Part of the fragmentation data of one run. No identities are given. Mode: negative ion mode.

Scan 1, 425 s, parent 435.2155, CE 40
M/Z | height [%]
78.9577 | 10
110.9839 | 8
127.1115 | 2
167.0105 | 8
185.0209 | 4
218.7450 | 3
223.2067 | 2
267.1970 | 100
267.2329 | 40
268.2001 | 5

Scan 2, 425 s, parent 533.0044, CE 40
M/Z | height [%]
78.9577 | 30
90.9323 | 6
110.9836 | 11
152.9945 | 4
167.0104 | 15
196.0354 | 4
267.1966 | 18
267.2334 | 12
268.1997 | 5
269.2143 | 5
288.9890 | 7
295.2632 | 38
296.2673 | 100
297.2710 | 13
302.9856 | 7
308.9927 | 5
328.8972 | 4
404.9830 | 5
408.9898 | 7
410.9220 | 4
412.9863 | 7
432.9949 | 7
452.9885 | 8
463.2856 | 4
464.2888 | 60
465.2953 | 18
472.9991 | 7
492.9888 | 4
513.0024 | 8
514.9706 | 4
533.0024 | 15

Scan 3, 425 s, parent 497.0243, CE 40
M/Z | height [%]
78.9578 | 24
140.9951 | 11
152.9947 | 17
218.8262 | 100
251.2014 | 14
259.2206 | 10
264.9872 | 14
269.2118 | 97
302.9857 | 13
326.9865 | 21
330.9817 | 12
350.9879 | 13
352.9842 | 12
370.3350 | 12
376.9810 | 16
388.9850 | 18
390.9811 | 20
396.9921 | 20
416.9845 | 14
436.9874 | 23
456.9848 | 25
476.9901 | 38

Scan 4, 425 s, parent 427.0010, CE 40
M/Z | height [%]
67.9603 | 30
108.9897 | 30
112.9848 | 100
218.7597 | 49
218.7765 | 26
218.8372 | 35
222.9613 | 38
233.1909 | 25
238.9918 | 36
252.9897 | 31
262.9930 | 29
290.3144 | 27
290.9519 | 49
290.9877 | 66
318.9833 | 51
326.9847 | 64
338.9898 | 42
340.9843 | 79
346.9879 | 55
358.9936 | 53
366.9900 | 79
386.9946 | 87
406.9848 | 94

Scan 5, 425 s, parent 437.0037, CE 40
M/Z | height [%]
78.9578 | 4
110.9840 | 4
155.1067 | 7
167.0107 | 2
171.1017 | 3
185.0211 | 4
219.2488 | 2
251.2012 | 13
267.1965 | 2
268.1997 | 4
268.2361 | 3
269.2123 | 100

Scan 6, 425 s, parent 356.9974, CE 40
M/Z | height [%]
52.9943 | 12
78.9575 | 23
92.9945 | 18
116.9941 | 18
170.8286 | 15
202.9928 | 16
219.1301 | 21
219.1559 | 90
228.9890 | 14
240.9882 | 36
266.9858 | 54
268.9847 | 37
276.9895 | 53
288.2260 | 22
288.9914 | 38
290.1519 | 15
290.9868 | 49
296.9936 | 43
308.9966 | 25
316.9800 | 100
336.9869 | 79

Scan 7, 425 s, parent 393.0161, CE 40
M/Z | height [%]
91.8916 | 9
130.9432 | 12
188.9320 | 10
192.9880 | 11
219.1116 | 17
219.1550 | 21
224.8707 | 20
254.9872 | 12
256.9822 | 15
264.9889 | 25
266.9832 | 16
276.9883 | 12
302.9841 | 21
306.9792 | 24
312.9899 | 26
332.9957 | 30
352.9804 | 100
372.9932 | 67

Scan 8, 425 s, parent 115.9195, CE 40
M/Z | height [%]
99.9246 | 38
100.9250 | 1
115.9197 | 100

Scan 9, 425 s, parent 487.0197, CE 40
M/Z | height [%]
78.9577 | 19
218.8969 | 25
218.9229 | 100
227.2018 | 20
266.9865 | 26
271.9807 | 14
290.9880 | 19
302.9857 | 65
322.9948 | 31
338.9878 | 31
342.9988 | 26
363.0084 | 20
376.9834 | 14
386.9892 | 28
394.6804 | 15
406.9874 | 22
426.9838 | 42
446.9859 | 28
466.9942 | 54

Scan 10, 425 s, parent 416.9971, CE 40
M/Z | height [%]
89.8960 | 12
92.9949 | 15
99.9247 | 12
115.9194 | 17
157.8490 | 11
195.9672 | 11
213.1493 | 18
219.1681 | 100
228.9907 | 17
240.9890 | 19
247.9604 | 13
266.9860 | 14
280.9864 | 12
288.9900 | 32
290.9865 | 40
300.9907 | 15
309.0026 | 16
310.9913 | 14
326.9861 | 18
336.9880 | 21
356.9813 | 41
376.9824 | 82
396.9876 | 83

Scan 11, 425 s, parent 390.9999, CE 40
M/Z | height [%]
78.9577 | 26
116.9949 | 20
174.9553 | 23
221.1543 | 67
241.9164 | 21
262.9941 | 28
264.9888 | 26
266.9867 | 95
286.9935 | 35
288.7650 | 19
302.9865 | 74
304.9837 | 41
323.1017 | 28
330.9828 | 85
350.9859 | 100
370.9909 | 82

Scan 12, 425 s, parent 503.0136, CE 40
M/Z | height [%]
78.9577 | 9
110.9841 | 9
155.1045 | 2
167.0102 | 9
218.9606 | 15
218.9875 | 5
238.7629 | 2
267.1968 | 100
267.2329 | 51
290.9869 | 4
291.9727 | 2
314.9896 | 2
326.9855 | 3
374.9872 | 3
402.9902 | 3
422.9917 | 4
435.2065 | 46
442.9902 | 4
463.0012 | 5
482.9947 | 4

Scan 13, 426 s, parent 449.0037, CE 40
M/Z | height [%]
78.9578 | 6
110.9842 | 3
152.9956 | 3
167.0105 | 2
185.0211 | 2
222.9711 | 3
240.9881 | 2
264.9894 | 3
281.2122 | 100
281.2473 | 9
284.9963 | 2
300.9890 | 3
302.9851 | 2
340.9869 | 3
348.9918 | 2
368.9777 | 4
388.9829 | 7
408.9925 | 6
428.9828 | 8

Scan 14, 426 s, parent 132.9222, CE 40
M/Z | height [%]
100.9323 | 5
115.9195 | 100
116.9195 | 9
117.9174 | 5
132.9222 | 11

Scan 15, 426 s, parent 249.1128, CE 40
M/Z | height [%]
112.9844 | 100
180.9723 | 3
228.9881 | 3
234.0890 | 3
249.1128 | 45

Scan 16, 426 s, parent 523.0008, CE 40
M/Z | height [%]
50.0616 | 15
68.9940 | 16
78.9578 | 45
93.0304 | 14
112.9844 | 32
114.8822 | 18
152.9944 | 29
267.2332 | 20
295.2318 | 19
295.2627 | 100
296.2724 | 18
302.9854 | 17
326.9883 | 28
378.9806 | 32
394.9917 | 19
398.9875 | 19
418.9948 | 20
442.9808 | 34
462.9958 | 31
482.9997 | 48
502.9882 | 36
523.0037 | 67

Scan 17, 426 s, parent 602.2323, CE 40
M/Z | height [%]
78.9578 | 14
112.9846 | 12
116.9276 | 11
152.9950 | 7
159.8215 | 5
171.1022 | 6
217.7607 | 25
217.8034 | 19
224.8773 | 10
237.9077 | 6
251.2023 | 11
269.2116 | 100
460.1960 | 6
466.2574 | 81
481.9936 | 7
534.2469 | 15

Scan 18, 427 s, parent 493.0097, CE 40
M/Z | height [%]
74.9894 | 10
78.9578 | 47
152.9944 | 79
160.0757 | 8
218.0740 | 94
227.2011 | 100
267.2325 | 96
268.2375 | 17
268.9430 | 9
270.9233 | 19
288.9922 | 10
295.2279 | 35
295.2619 | 19
296.2256 | 11
316.9849 | 13
344.9401 | 78
364.9832 | 18
392.9800 | 14
412.9876 | 19
430.3489 | 9
432.9842 | 16
452.9913 | 18
472.9986 | 28
476.9452 | 10

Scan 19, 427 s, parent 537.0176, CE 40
M/Z | height [%]
78.9580 | 100
112.9845 | 77
269.2140 | 38
270.2167 | 37
302.9869 | 46
322.9954 | 33
350.9857 | 37
352.9858 | 97
366.9885 | 36
372.9897 | 92
388.9865 | 55
392.9920 | 51
416.9781 | 53
496.9925 | 55
517.0032 | 55

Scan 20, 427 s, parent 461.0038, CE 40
M/Z | height [%]
138.0866 | 25
224.8583 | 39
224.8797 | 32
314.9842 | 39
332.9936 | 26
352.9857 | 77
372.9071 | 30
380.9822 | 59
400.9901 | 86
420.9944 | 100
440.9921 | 93

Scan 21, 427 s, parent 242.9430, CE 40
M/Z | height [%]
118.9650 | 17
146.9601 | 74
160.9759 | 3
174.9552 | 100
202.9922 | 2
222.9988 | 2

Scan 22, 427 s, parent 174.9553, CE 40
M/Z | height [%]
118.9650 | 36
146.9603 | 100
160.9757 | 4
174.9552 | 14

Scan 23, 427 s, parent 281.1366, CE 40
M/Z | height [%]
59.0126 | 63
96.9589 | 7
108.9895 | 4
116.9951 | 2
127.0004 | 2
153.1272 | 6
166.9912 | 3
194.9873 | 3
204.9891 | 2
213.1253 | 4
213.1489 | 100
214.1519 | 5
218.1845 | 13
218.2104 | 5
221.0020 | 2
232.9816 | 4
237.1272 | 2
240.9884 | 20
260.9969 | 11
281.1407 | 24

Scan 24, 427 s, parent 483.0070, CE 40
M/Z | height [%]
78.9578 | 34
107.1417 | 11
144.9502 | 11
152.8267 | 11
220.9245 | 18
220.9496 | 25
247.0022 | 12
290.9833 | 14
297.2434 | 12
313.7357 | 12
315.2538 | 100
319.0092 | 12
358.9898 | 16
378.9893 | 16
402.9863 | 23
422.9898 | 20
442.9880 | 22
463.0023 | 15

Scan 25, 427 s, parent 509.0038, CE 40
M/Z | height [%]
78.9576 | 28
87.0578 | 13
146.9603 | 27
152.9955 | 19
174.9550 | 43
181.1590 | 16
218.9894 | 30
219.0148 | 100
269.2125 | 58
276.9884 | 13
304.9148 | 57
311.2226 | 22
323.1653 | 13
324.9900 | 16
350.9865 | 16
398.9864 | 15
402.9846 | 13
408.1435 | 15
408.9907 | 15
428.9919 | 16
440.2466 | 13
488.9882 | 21

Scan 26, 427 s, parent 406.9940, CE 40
M/Z | height [%]
78.9578 | 37
92.9942 | 17
147.1423 | 14
152.9950 | 69
171.1374 | 36
185.2234 | 12
218.9763 | 26
219.0215 | 21
224.8677 | 18
270.9926 | 13
290.9861 | 28
306.9971 | 19
316.9848 | 14
326.9842 | 63
338.9861 | 21
339.1609 | 28
340.9862 | 25
345.6740 | 12
346.9915 | 55
366.9788 | 61
386.9951 | 53
402.0706 | 13
406.9916 | 100

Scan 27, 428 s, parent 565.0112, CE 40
M/Z | height [%]
78.9579 | 61
86.0210 | 14
114.1143 | 17
138.9069 | 15
219.9146 | 100
243.1004 | 26
269.2137 | 34
314.9841 | 16
320.9976 | 18
352.9861 | 20
424.9856 | 22
433.4312 | 17
485.0005 | 34
497.2523 | 28
504.9933 | 19
565.0104 | 55

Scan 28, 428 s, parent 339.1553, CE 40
M/Z | height [%]
59.0124 | 3
60.9745 | 3
67.0293 | 3
78.9580 | 6
90.0916 | 3
96.9588 | 100
102.9480 | 4
110.9843 | 4
118.9424 | 3
130.8873 | 4
146.9386 | 4
167.0102 | 8
167.0457 | 3
171.1379 | 60
174.8772 | 5
183.0103 | 3
202.9925 | 3
218.8687 | 6
222.9958 | 4
230.9846 | 4
238.9931 | 3
252.9895 | 3
254.9858 | 5
270.2598 | 4
278.9833 | 16
290.9852 | 14
298.9925 | 14
299.9988 | 4
318.9838 | 12

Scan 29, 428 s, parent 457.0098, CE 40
M/Z | height [%]
78.9576 | 29
92.9945 | 26
198.7856 | 25
219.0500 | 27
224.8691 | 45
224.8919 | 28
290.9870 | 41
302.9864 | 27
326.9877 | 45
340.9815 | 32
368.9811 | 27
376.9877 | 100
388.9856 | 33
396.9917 | 97
416.9858 | 89
436.9969 | 100

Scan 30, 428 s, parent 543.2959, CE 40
M/Z | height [%]
59.0125 | 30
68.9945 | 4
98.9287 | 4
149.0962 | 11
152.9954 | 3
177.1277 | 7
218.2652 | 35
221.1179 | 100
221.1424 | 4
291.1601 | 8
326.9867 | 7
338.9883 | 4
339.1800 | 4
374.9889 | 5
376.9859 | 4
381.1913 | 5
462.9880 | 5
482.9894 | 4
503.0007 | 5
522.9946 | 8
543.2952 | 87

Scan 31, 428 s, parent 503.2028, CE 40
M/Z | height [%]
78.9579 | 22
110.9837 | 8
167.0108 | 9
185.0226 | 6
267.1968 | 99
267.2332 | 100
290.9884 | 5
362.9968 | 4
402.9848 | 5
435.2137 | 40
435.2591 | 26
442.9794 | 5
448.4240 | 4
457.1992 | 6
462.9934 | 11
482.9925 | 9

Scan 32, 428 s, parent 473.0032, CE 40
M/Z | height [%]
60.9558 | 12
200.8797 | 25
219.7625 | 49
268.8687 | 14
302.1174 | 12
324.9886 | 13
328.9821 | 26
348.9917 | 21
364.9835 | 27
392.9810 | 27
412.9883 | 42
432.9921 | 28
452.9938 | 45
472.9975 | 100

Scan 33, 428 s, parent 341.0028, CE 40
M/Z | height [%]
92.9949 | 17
96.9585 | 48
98.9543 | 19
134.9843 | 25
183.0112 | 37
216.9883 | 51
219.7694 | 100
236.9946 | 36
238.1936 | 15
241.1811 | 19
252.9896 | 61
254.9849 | 37
263.1624 | 21
264.9871 | 14
272.9945 | 17
280.9842 | 57
290.9871 | 40
300.9914 | 66
320.9952 | 61
336.3476 | 16

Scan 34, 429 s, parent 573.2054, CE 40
M/Z | height [%]
78.9578 | 23
83.0795 | 5
92.9946 | 7
110.9842 | 8
112.9845 | 11
155.1063 | 8
164.9264 | 14
167.0102 | 11
174.9545 | 7
251.2018 | 13
269.2119 | 100
269.2422 | 9
426.9836 | 7
437.2304 | 75
448.9901 | 6
505.2202 | 21
553.0040 | 7

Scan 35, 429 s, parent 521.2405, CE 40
M/Z | height [%]
78.9580 | 6
110.9843 | 3
112.9844 | 100
167.0111 | 3
180.9721 | 12
217.9776 | 17
218.0033 | 3
248.9604 | 39
278.9883 | 2
295.2641 | 35
295.2993 | 3
314.9865 | 2
316.9466 | 12
374.9876 | 2
420.9979 | 2
440.9865 | 4
460.9897 | 3
463.2822 | 12
500.9978 | 2
521.2441 | 17

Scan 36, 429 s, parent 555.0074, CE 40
M/Z | height [%]
78.9576 | 36
178.1344 | 34
314.9836 | 42
350.2801 | 34
390.9838 | 44
410.9865 | 39
494.9835 | 49
515.0031 | 36
534.9982 | 76
546.1788 | 36
555.0109 | 100

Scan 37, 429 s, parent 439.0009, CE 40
M/Z | height [%]
59.0126 | 3
66.8936 | 2
78.9578 | 18
83.0496 | 2
102.0379 | 3
110.9843 | 9
130.9423 | 2
155.1067 | 6
156.1096 | 5
157.0862 | 2
167.0105 | 7
168.0137 | 3
172.1055 | 3
185.0215 | 5
241.1803 | 5
251.2014 | 8
252.2047 | 12
264.9902 | 3
268.2321 | 2
269.2119 | 29
270.2155 | 100
271.2180 | 27
271.2462 | 3
279.9877 | 2
302.9875 | 4
310.9922 | 2
338.9855 | 4
345.7166 | 2
350.9909 | 2
358.9949 | 3
359.1636 | 2
378.9852 | 7
398.9905 | 6
418.6875 | 2
418.9826 | 4

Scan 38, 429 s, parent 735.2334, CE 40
M/Z | height [%]
78.9579 | 12
110.9841 | 10
112.9843 | 41
167.0110 | 17
224.8747 | 8
295.2635 | 100
338.0368 | 6
463.2824 | 28
485.2691 | 7
531.2712 | 31

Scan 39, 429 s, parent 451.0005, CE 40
M/Z | height [%]
53.9939 | 2
78.9578 | 10
108.1042 | 3
110.9753 | 4
110.9839 | 4
141.9296 | 2
152.9954 | 3
185.0215 | 6
253.2179 | 15
277.0808 | 3
281.2109 | 4
282.2157 | 13
282.2478 | 3
283.1905 | 7
283.2274 | 15
283.2633 | 100
314.9861 | 3
326.9844 | 3
340.9824 | 5
350.9872 | 5
364.9829 | 3
390.9842 | 9
410.9927 | 4
412.8086 | 2
430.9919 | 11

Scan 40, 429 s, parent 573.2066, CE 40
M/Z | height [%]
73.0470 | 6
78.9579 | 32
110.9839 | 9
112.9844 | 10
164.9263 | 8
167.0094 | 13
174.9550 | 11
217.8540 | 8
217.8960 | 30
217.9333 | 9
247.9649 | 7
251.2009 | 17
269.2122 | 100
398.0205 | 6
424.9926 | 8
428.9734 | 8
437.2311 | 90
505.2191 | 14
532.9950 | 7

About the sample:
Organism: Edwardsiella tarda
Acquired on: Agilent 6470A
Sample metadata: medium: M9 minimal medium; time: 5 h; material: Bacterial cells; strain: ATCC 15947; treatment: control (no arginine); sample source: Wild-type
Data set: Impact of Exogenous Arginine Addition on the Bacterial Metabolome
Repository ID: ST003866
